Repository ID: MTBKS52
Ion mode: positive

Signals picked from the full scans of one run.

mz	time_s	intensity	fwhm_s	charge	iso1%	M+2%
654.711	902	1.2e1	5	-	-	-
645.589	902	2.3e1	5	-	-	-
594.590	903	6.5e1	8	-	-	-
156.995	903	3.2e1	5	-	-	-
146.979	903	2.5e1	5	-	-	-
603.557	903	2.5e1	6	-	-	-
582.598	903	5.4e1	3	-	-	-
518.469	903	5.0e1	11	-	-	-
496.483	904	7.4e1	5	-	-	-
526.524	904	5.5e1	4	-	-	-
624.627	904	4.7e1	5	-	-	-
647.588	904	2.6e1	6	-	-	-
158.976	904	2.5e1	3	-	-	-
640.585	904	2.5e1	3	-	-	-
243.888	905	8.2e1	10	-	-	-
606.586	905	7.2e1	6	-	-	-
286.907	905	1.9e1	3	-	-	-
576.546	905	7.4e1	10	-	-	-
494.468	905	6.6e1	8	-	-	-
608.603	905	5.9e1	6	-	-	-
110.021	905	5.7e1	5	-	-	-
523.506	905	3.7e1	5	-	-	-
637.640	905	3.5e1	4	-	-	-
100.955	905	3.0e1	9	-	-	-
110.955	905	1.0e1	6	-	-	-
142.992	906	6.3e1	3	-	-	-
137.968	906	4.7e1	22	-	-	-
245.888	906	4.0e1	5	-	-	-
480.447	906	3.7e1	6	-	-	-
478.432	906	2.7e1	4	-	-	-
726.704	906	1.5e1	5	-	-	-
664.662	906	4.2e1	6	1	54	-
490.438	906	2.7e1	3	-	-	-
548.510	907	8.9e1	8	-	-	-
632.612	907	6.1e1	3	-	-	-
145.957	907	6.0e1	5	-	-	-
634.615	907	5.9e1	4	-	-	-
532.484	907	5.0e1	8	-	-	-
530.481	907	4.1e1	4	-	-	-
667.680	907	2.5e1	6	-	-	-
